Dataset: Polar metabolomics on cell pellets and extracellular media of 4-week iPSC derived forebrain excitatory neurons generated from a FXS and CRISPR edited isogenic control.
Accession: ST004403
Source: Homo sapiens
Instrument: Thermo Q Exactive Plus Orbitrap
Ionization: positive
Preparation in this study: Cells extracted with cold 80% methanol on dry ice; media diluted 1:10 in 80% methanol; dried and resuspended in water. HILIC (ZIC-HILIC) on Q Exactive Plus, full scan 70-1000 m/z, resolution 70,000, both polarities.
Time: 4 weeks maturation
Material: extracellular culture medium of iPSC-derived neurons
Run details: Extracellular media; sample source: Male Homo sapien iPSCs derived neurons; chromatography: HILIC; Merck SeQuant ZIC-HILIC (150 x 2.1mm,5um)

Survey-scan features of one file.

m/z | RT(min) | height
563.222 | 2.50 | 3.0e5
144.048 | 2.50 | 2.8e5
244.098 | 2.50 | 2.3e5
283.112 | 2.50 | 2.1e5
153.102 | 2.50 | 2.0e5
155.118 | 2.50 | 1.5e5
216.124 | 2.50 | 1.5e5
296.135 | 2.50 | 1.5e5
362.217 | 2.50 | 1.4e5
266.139 | 2.50 | 1.2e5
169.134 | 2.50 | 1.2e5
228.124 | 2.50 | 1.1e5
180.102 | 2.50 | 1.1e5
213.160 | 2.50 | 9.6e4
133.086 | 2.50 | 9.1e4
218.139 | 2.50 | 8.1e4
212.128 | 2.50 | 6.2e4
249.135 | 2.52 | 1.1e5
156.113 | 2.52 | 9.5e4
227.175 | 2.55 | 2.7e5
194.085 | 2.55 | 2.4e5
212.091 | 2.55 | 1.9e5
198.113 | 2.55 | 1.1e5
71.061 | 2.55 | 8.0e4
85.077 | 2.57 | 6.8e5
267.174 | 2.57 | 3.8e5
265.112 | 2.57 | 2.9e5
117.103 | 2.57 | 2.4e5
188.128 | 2.57 | 2.3e5
400.058 | 2.57 | 1.9e5
281.107 | 2.57 | 1.7e5
400.051 | 2.57 | 1.6e5
173.129 | 2.57 | 1.4e5
120.066 | 2.57 | 1.2e5
186.124 | 2.57 | 1.1e5
154.086 | 2.57 | 1.0e5
400.361 | 2.57 | 1.0e5
164.101 | 2.57 | 8.3e4
132.066 | 2.57 | 5.9e4
139.098 | 2.59 | 2.9e5
174.149 | 2.59 | 1.8e5
142.123 | 2.59 | 1.5e5
156.102 | 2.59 | 1.1e5
130.123 | 2.59 | 1.0e5
88.799 | 2.59 | 7.2e4
100.025 | 2.62 | 3.3e5
198.053 | 2.62 | 1.6e5
232.119 | 2.62 | 1.1e5
152.118 | 2.62 | 1.0e5
399.845 | 2.62 | 1.0e5
136.056 | 2.62 | 1.0e5
176.082 | 2.62 | 9.1e4
240.180 | 2.62 | 8.9e4
171.145 | 2.62 | 8.3e4
330.059 | 2.64 | 2.9e5
201.113 | 2.64 | 1.0e5
108.081 | 2.64 | 8.4e4
165.102 | 2.64 | 8.1e4
133.105 | 2.64 | 7.1e4
120.102 | 2.64 | 6.3e4
181.026 | 2.67 | 4.2e5
400.066 | 2.67 | 3.0e5
400.043 | 2.67 | 1.8e5
222.053 | 2.67 | 1.5e5
140.057 | 2.67 | 9.7e4
463.110 | 2.67 | 9.4e4
170.096 | 2.67 | 9.2e4
130.106 | 2.67 | 6.9e4
230.139 | 2.67 | 6.1e4
400.123 | 2.69 | 6.5e5
400.153 | 2.69 | 2.2e5
391.284 | 2.69 | 1.2e5
198.124 | 2.69 | 1.0e5
400.184 | 2.69 | 9.8e4
144.113 | 2.69 | 9.2e4
138.077 | 2.69 | 8.2e4
119.090 | 2.69 | 6.6e4
153.085 | 2.69 | 6.6e4
86.061 | 2.71 | 6.6e5
177.077 | 2.71 | 1.5e5
128.107 | 2.71 | 1.2e5
76.076 | 2.71 | 1.0e5
183.113 | 2.71 | 8.5e4
152.057 | 2.71 | 8.1e4
161.096 | 2.71 | 7.5e4
162.066 | 2.71 | 7.4e4
169.072 | 2.71 | 7.2e4
269.211 | 2.71 | 6.8e4
207.101 | 2.74 | 5.2e5
123.067 | 2.74 | 3.9e5
242.284 | 2.74 | 3.0e5
179.126 | 2.74 | 2.5e5
155.082 | 2.74 | 2.2e5
442.120 | 2.74 | 1.8e5
160.062 | 2.74 | 1.3e5
192.124 | 2.74 | 1.2e5
909.256 | 2.74 | 1.1e5
128.144 | 2.74 | 8.6e4
127.098 | 2.74 | 8.3e4
328.296 | 2.74 | 6.5e4
172.170 | 2.76 | 9.3e4
86.061 | 2.78 | 5.2e5
138.091 | 2.78 | 2.1e5
360.128 | 2.78 | 1.8e5
187.108 | 2.78 | 9.5e4
837.150 | 2.78 | 9.4e4
194.129 | 2.78 | 9.4e4
206.093 | 2.81 | 2.4e5
338.167 | 2.81 | 1.9e5
400.144 | 2.81 | 1.8e5
140.038 | 2.81 | 6.8e4
175.087 | 2.83 | 2.8e5
478.079 | 2.83 | 2.4e5
155.093 | 2.83 | 2.3e5
364.142 | 2.83 | 1.2e5
143.118 | 2.83 | 1.0e5
135.081 | 2.83 | 9.5e4
171.153 | 2.83 | 8.3e4
181.097 | 2.83 | 6.3e4
246.134 | 2.83 | 5.8e4
106.053 | 2.85 | 1.3e5
145.134 | 2.85 | 1.3e5
383.217 | 2.85 | 1.0e5
98.983 | 2.85 | 7.6e4
89.060 | 2.85 | 7.0e4
204.124 | 2.88 | 1.6e5
168.123 | 2.88 | 1.3e5
823.181 | 2.88 | 1.0e5
400.020 | 2.88 | 7.7e4
99.069 | 2.88 | 7.0e4
402.212 | 2.88 | 6.7e4
102.128 | 2.90 | 6.9e5
283.122 | 2.90 | 4.9e5
144.077 | 2.90 | 2.5e5
908.258 | 2.90 | 2.1e5
206.093 | 2.90 | 1.9e5
400.160 | 2.90 | 1.4e5
224.092 | 2.90 | 1.3e5
214.108 | 2.90 | 1.3e5
150.055 | 2.90 | 1.1e5
71.049 | 2.90 | 1.1e5
164.118 | 2.90 | 1.1e5
192.113 | 2.90 | 1.0e5
154.086 | 2.90 | 9.9e4
180.138 | 2.90 | 9.6e4
213.160 | 2.90 | 9.4e4
101.060 | 2.90 | 9.0e4
159.076 | 2.90 | 8.2e4
161.071 | 2.90 | 8.0e4
125.085 | 2.90 | 7.8e4
398.233 | 2.90 | 7.7e4
155.107 | 2.90 | 7.4e4
663.453 | 2.90 | 7.4e4
213.094 | 2.90 | 6.5e4
137.071 | 2.92 | 2.1e5
907.259 | 2.92 | 2.1e5
980.276 | 2.92 | 1.5e5
213.123 | 2.92 | 1.1e5
219.124 | 2.92 | 1.0e5
127.123 | 2.92 | 8.9e4
435.201 | 2.92 | 7.6e4
284.961 | 2.92 | 6.2e4
224.103 | 2.95 | 6.4e5
104.107 | 2.95 | 5.3e5
139.087 | 2.95 | 4.0e5
224.123 | 2.95 | 3.9e5
275.160 | 2.95 | 3.3e5
224.129 | 2.95 | 2.2e5
191.093 | 2.95 | 2.1e5
224.096 | 2.95 | 1.5e5
84.064 | 2.95 | 1.3e5
208.119 | 2.95 | 1.1e5
202.073 | 2.95 | 9.5e4
109.051 | 2.95 | 9.5e4
224.151 | 2.95 | 8.5e4
71.049 | 2.95 | 7.5e4
119.090 | 2.95 | 6.6e4
181.108 | 2.97 | 4.1e5
84.056 | 2.97 | 3.9e5
144.138 | 2.97 | 1.7e5
100.087 | 2.97 | 1.5e5
73.312 | 2.97 | 1.1e5
207.142 | 2.97 | 1.0e5
146.154 | 2.97 | 6.8e4
445.223 | 3.00 | 1.6e5
119.035 | 3.00 | 1.5e5
155.069 | 3.00 | 1.4e5
400.153 | 3.00 | 1.3e5
438.057 | 3.00 | 1.1e5
982.275 | 3.00 | 1.1e5
388.342 | 3.00 | 9.8e4
98.983 | 3.00 | 9.4e4
836.236 | 3.00 | 9.4e4
279.159 | 3.02 | 2.4e5
316.116 | 3.02 | 1.1e5
178.109 | 3.04 | 5.1e5
400.361 | 3.04 | 8.7e4
183.078 | 3.04 | 8.7e4
153.085 | 3.04 | 8.4e4
217.108 | 3.04 | 6.1e4
157.170 | 3.07 | 5.9e5
174.055 | 3.07 | 1.5e5
88.051 | 3.07 | 1.4e5
313.176 | 3.07 | 1.1e5
75.064 | 3.07 | 6.5e4
176.093 | 3.09 | 2.1e5
111.067 | 3.09 | 2.1e5
844.162 | 3.09 | 1.9e5
116.082 | 3.09 | 1.4e5
369.428 | 3.09 | 7.3e4
489.158 | 3.11 | 3.4e5
234.134 | 3.11 | 1.9e5
190.050 | 3.11 | 1.9e5
185.129 | 3.11 | 1.3e5
400.144 | 3.11 | 1.2e5
340.259 | 3.11 | 9.8e4
463.110 | 3.11 | 9.3e4
191.129 | 3.11 | 7.9e4
116.073 | 3.11 | 7.3e4
101.060 | 3.11 | 7.2e4
196.119 | 3.14 | 7.1e5
96.056 | 3.14 | 2.8e5
123.050 | 3.14 | 2.2e5
633.171 | 3.14 | 1.7e5
643.192 | 3.14 | 1.4e5
776.138 | 3.14 | 1.1e5
102.067 | 3.16 | 4.0e5
99.092 | 3.16 | 4.0e5
123.059 | 3.16 | 2.0e5
146.060 | 3.16 | 1.9e5
428.275 | 3.16 | 1.7e5
153.077 | 3.18 | 3.3e5
81.018 | 3.18 | 2.5e5
119.061 | 3.18 | 2.0e5
187.098 | 3.18 | 1.6e5
120.048 | 3.18 | 1.5e5
130.061 | 3.18 | 1.5e5
100.059 | 3.18 | 8.9e4
183.113 | 3.18 | 6.5e4
124.053 | 3.21 | 3.6e5
416.373 | 3.21 | 1.7e5
102.055 | 3.21 | 1.6e5
218.175 | 3.21 | 1.6e5
79.042 | 3.21 | 1.3e5
80.025 | 3.21 | 9.7e4
161.092 | 3.21 | 8.1e4
218.139 | 3.21 | 8.1e4
138.055 | 3.21 | 6.9e4
130.050 | 3.21 | 5.9e4
162.066 | 3.21 | 5.7e4
843.160 | 3.23 | 5.1e5
112.076 | 3.23 | 1.9e5
176.118 | 3.23 | 1.1e5
201.160 | 3.23 | 6.9e4
124.039 | 3.23 | 6.4e4
140.126 | 3.23 | 6.3e4
154.098 | 3.26 | 6.8e5
102.128 | 3.26 | 5.9e5
164.082 | 3.26 | 4.1e5
97.040 | 3.26 | 2.8e5
170.118 | 3.26 | 2.4e5
142.061 | 3.26 | 1.9e5
174.113 | 3.26 | 1.7e5
139.061 | 3.26 | 1.5e5
510.136 | 3.26 | 1.5e5
128.107 | 3.26 | 1.4e5
120.066 | 3.26 | 1.1e5
402.212 | 3.26 | 9.3e4
198.124 | 3.26 | 9.1e4
172.170 | 3.26 | 8.3e4
708.510 | 3.26 | 6.0e4
163.133 | 3.26 | 5.4e4
341.128 | 3.28 | 2.0e5
237.134 | 3.28 | 1.7e5
220.108 | 3.28 | 1.2e5
399.027 | 3.28 | 8.2e4
444.066 | 3.30 | 2.7e5
235.119 | 3.30 | 2.1e5
168.090 | 3.30 | 9.8e4
460.039 | 3.30 | 9.1e4
260.072 | 3.33 | 1.0e5
135.092 | 3.33 | 7.9e4
288.155 | 3.33 | 6.2e4
109.076 | 3.35 | 6.6e5
123.092 | 3.35 | 2.4e5
153.066 | 3.35 | 2.4e5
174.149 | 3.35 | 8.8e4
316.175 | 3.35 | 7.1e4
156.991 | 3.35 | 6.2e4
74.072 | 3.35 | 6.1e4
149.090 | 3.35 | 4.9e4
152.082 | 3.37 | 8.2e5
138.066 | 3.37 | 6.3e5
263.096 | 3.37 | 4.2e5
250.093 | 3.37 | 1.1e5
176.082 | 3.37 | 9.4e4
398.232 | 3.37 | 7.9e4
146.154 | 3.37 | 6.5e4
86.072 | 3.37 | 6.2e4
128.082 | 3.40 | 4.4e5
236.073 | 3.40 | 6.0e4
76.040 | 3.40 | 5.7e4
96.064 | 3.40 | 5.4e4
286.958 | 3.40 | 5.4e4
148.097 | 3.42 | 2.3e5
321.167 | 3.42 | 5.4e4
98.097 | 3.45 | 4.4e5
126.055 | 3.45 | 2.1e5
127.070 | 3.45 | 5.3e4
197.103 | 3.47 | 3.2e5
184.097 | 3.47 | 1.3e5
124.112 | 3.47 | 1.1e5
215.103 | 3.47 | 6.5e4
215.077 | 3.47 | 4.8e4
184.133 | 3.49 | 5.2e4
149.071 | 3.52 | 2.2e5
156.102 | 3.54 | 1.1e5
279.093 | 3.54 | 8.3e4
133.076 | 3.54 | 8.0e4
190.098 | 3.54 | 7.4e4
112.040 | 3.54 | 5.5e4
223.169 | 3.54 | 4.4e4
268.118 | 3.56 | 1.3e5
167.118 | 3.56 | 6.7e4
208.108 | 3.56 | 6.4e4
174.077 | 3.56 | 5.9e4
217.108 | 3.56 | 4.5e4
106.087 | 3.59 | 1.8e5
244.154 | 3.59 | 7.9e4
550.628 | 3.59 | 5.5e4
135.075 | 3.59 | 4.1e4
121.040 | 3.61 | 4.6e5
98.061 | 3.61 | 3.2e5
113.082 | 3.61 | 1.4e5
93.045 | 3.61 | 6.6e4
166.975 | 3.61 | 6.4e4
182.129 | 3.61 | 5.8e4
365.207 | 3.61 | 5.5e4
87.056 | 3.64 | 5.3e5
139.050 | 3.64 | 3.7e5
144.928 | 3.64 | 2.9e5
165.114 | 3.64 | 2.6e5
170.096 | 3.64 | 9.8e4
208.119 | 3.64 | 9.2e4
164.118 | 3.64 | 8.9e4
228.145 | 3.64 | 7.6e4
102.075 | 3.64 | 7.6e4
93.022 | 3.64 | 7.5e4
78.956 | 3.64 | 5.0e4
170.087 | 3.66 | 3.7e5
132.121 | 3.66 | 2.7e5
99.075 | 3.66 | 2.2e5
127.062 | 3.66 | 1.4e5
185.092 | 3.66 | 1.3e5
170.152 | 3.66 | 1.1e5
263.139 | 3.66 | 6.2e4
163.087 | 3.66 | 5.8e4
162.113 | 3.66 | 5.1e4
124.076 | 3.68 | 5.3e5
193.097 | 3.68 | 1.8e5
228.232 | 3.68 | 1.6e5
134.081 | 3.68 | 1.0e5
103.051 | 3.68 | 8.0e4
298.128 | 3.68 | 7.0e4
236.164 | 3.68 | 6.1e4
234.185 | 3.68 | 6.0e4
135.064 | 3.71 | 1.9e5
220.056 | 3.71 | 1.0e5
111.079 | 3.71 | 9.2e4
95.086 | 3.71 | 8.2e4
168.946 | 3.71 | 7.2e4
208.133 | 3.71 | 6.9e4
108.056 | 3.73 | 4.4e5
196.078 | 3.73 | 3.8e5
146.027 | 3.73 | 1.2e5
101.116 | 3.73 | 1.0e5
356.156 | 3.73 | 7.5e4
246.134 | 3.73 | 7.0e4
284.961 | 3.73 | 6.9e4
191.179 | 3.73 | 6.8e4
99.069 | 3.73 | 6.5e4
212.164 | 3.73 | 6.2e4
100.051 | 3.75 | 7.1e5
173.082 | 3.75 | 1.8e5
137.046 | 3.75 | 1.4e5
274.055 | 3.75 | 1.3e5
154.061 | 3.75 | 1.1e5
83.025 | 3.75 | 8.7e4
195.081 | 3.75 | 7.9e4
236.073 | 3.75 | 5.1e4
150.103 | 3.78 | 5.4e5
99.067 | 3.78 | 3.4e5
106.065 | 3.78 | 1.1e5
119.090 | 3.78 | 5.8e4
163.098 | 3.80 | 7.0e5
177.114 | 3.80 | 3.1e5
117.066 | 3.80 | 2.2e5
170.096 | 3.80 | 1.8e5
217.118 | 3.80 | 1.7e5
169.097 | 3.80 | 1.7e5
